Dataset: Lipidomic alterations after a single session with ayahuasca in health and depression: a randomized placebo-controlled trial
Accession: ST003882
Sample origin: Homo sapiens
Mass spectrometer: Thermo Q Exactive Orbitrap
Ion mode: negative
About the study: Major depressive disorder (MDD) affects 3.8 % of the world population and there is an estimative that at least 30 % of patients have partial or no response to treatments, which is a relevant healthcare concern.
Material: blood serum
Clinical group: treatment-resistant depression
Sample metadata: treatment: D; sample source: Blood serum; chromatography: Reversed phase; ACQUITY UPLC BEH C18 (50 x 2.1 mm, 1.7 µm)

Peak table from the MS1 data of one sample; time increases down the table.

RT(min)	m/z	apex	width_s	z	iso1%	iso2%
5.46	259.1553	7.8e4	40	-	-	-
5.47	372.2756	1.4e5	7	-	-	-
5.47	381.0326	1.3e5	9	-	-	-
5.47	259.1187	1.2e5	12	-	-	-
5.47	142.0121	9.6e4	57	-	-	-
5.47	542.2998	8.5e4	6	-	-	-
5.47	188.9718	8.4e4	63	-	-	-
5.47	185.0277	7.6e4	9	-	-	-
5.49	423.3843	1.1e5	15	-	-	-
5.49	234.9285	8.7e4	81	-	-	-
5.49	301.1294	8.3e4	21	-	-	-
5.49	521.2784	8.2e4	7	-	-	-
5.49	100.9336	7.1e4	6	-	-	-
5.50	267.2330	1.6e5	43	-	-	-
5.50	229.1443	9.8e4	18	-	-	-
5.50	275.0262	7.4e4	3	-	-	-
5.51	216.9888	1.4e5	35	-	-	-
5.51	125.8999	1.3e5	17	-	-	-
5.51	233.9786	1.0e5	52	-	-	-
5.51	283.1918	9.9e4	20	-	-	-
5.52	136.8630	1.2e5	12	-	-	-
5.53	298.2469	7.8e4	10	-	-	-
5.53	431.2283	7.0e4	47	-	-	-
5.56	385.9705	1.2e5	117	-	-	-
5.56	217.0206	8.8e4	20	-	-	-
5.56	333.1555	7.2e4	4	-	-	-
5.56	301.1656	6.7e4	20	-	-	-
5.58	407.2653	7.1e4	9	-	-	-
5.58	169.0168	7.0e4	7	-	-	-
5.60	392.9062	2.2e5	118	-	-	-
5.60	237.9505	1.1e5	80	-	-	-
5.60	122.0248	7.8e4	6	-	-	-
5.60	123.0564	7.3e4	28	-	-	-
5.61	146.9595	1.2e5	7	-	-	-
5.61	614.9843	1.0e5	129	-	-	-
5.61	223.7984	8.6e4	15	-	-	-
5.61	165.0409	8.0e4	30	-	-	-
5.61	403.1969	7.5e4	10	-	-	-
5.61	418.9678	6.9e4	5	-	-	-
5.62	579.3495	2.6e5	9	-	-	-
5.62	146.9719	1.2e5	11	-	-	-
5.62	406.9361	8.3e4	21	-	-	-
5.63	141.0112	2.6e5	10	-	-	-
5.63	141.0243	1.1e5	63	-	-	-
5.63	364.9282	7.7e4	9	-	-	-
5.63	191.1079	6.7e4	6	-	-	-
5.64	343.1760	8.1e4	29	-	-	-
5.66	241.1808	9.0e4	40	-	-	-
5.66	171.0664	7.2e4	7	-	-	-
5.66	213.1134	7.1e4	13	-	-	-
5.66	418.9131	7.0e4	38	-	-	-
5.67	112.0016	7.6e4	21	-	-	-
5.67	206.9804	7.5e4	11	-	-	-
5.67	226.1450	7.4e4	19	-	-	-
5.68	141.0114	2.5e5	24	-	-	-
5.68	336.9519	8.2e4	18	-	-	-
5.68	147.0135	7.0e4	16	-	-	-
5.69	217.0893	1.4e5	25	-	-	-
5.69	146.9601	1.3e5	12	-	-	-
5.69	224.0232	9.7e4	64	-	-	-
5.69	219.9991	8.9e4	78	-	-	-
5.69	169.0169	8.1e4	18	-	-	-
5.69	229.0447	7.4e4	28	-	-	-
5.72	415.3065	1.3e5	8	-	-	-
5.72	532.9815	1.2e5	15	-	-	-
5.72	270.8986	1.1e5	74	-	-	-
5.72	344.9989	9.6e4	90	-	-	-
5.73	435.8606	6.9e4	13	-	-	-
5.73	298.2471	6.8e4	5	-	-	-
5.74	117.0557	7.7e4	38	-	-	-
5.74	192.1393	7.0e4	10	-	-	-
5.74	184.0980	6.6e4	5	-	-	-
5.77	216.9886	1.4e5	17	-	-	-
5.77	141.0625	1.2e5	5	-	-	-
5.77	111.0200	8.3e4	18	-	-	-
5.77	253.1444	7.2e4	24	-	-	-
5.77	163.0764	6.8e4	9	-	-	-
5.77	331.1763	6.6e4	12	-	-	-
5.78	255.9606	9.7e4	50	-	-	-
5.79	513.3035	8.7e4	10	-	-	-
5.79	225.1495	6.7e4	18	-	-	-
5.80	371.1707	7.2e4	18	-	-	-
5.82	257.2396	1.3e5	24	-	-	-
5.83	216.9878	1.0e5	10	-	-	-
5.83	231.0873	7.4e4	21	-	-	-
5.84	197.9631	1.9e5	114	-	-	-
5.84	141.0614	1.3e5	17	-	-	-
5.84	125.9001	1.2e5	21	-	-	-
5.84	217.0863	1.1e5	9	-	-	-
5.84	442.8666	1.1e5	42	-	-	-
5.84	216.9155	1.1e5	5	-	-	-
5.84	230.0281	8.5e4	17	-	-	-
5.84	157.0356	6.9e4	6	-	-	-
5.85	241.1446	9.0e4	73	-	-	-
5.85	597.2174	7.7e4	24	-	-	-
5.85	523.2562	7.0e4	4	-	-	-
5.87	413.2196	7.7e4	3	-	-	-
5.87	421.2994	7.7e4	5	-	-	-
5.87	407.2652	7.5e4	18	-	-	-
5.87	445.2431	6.9e4	12	-	-	-
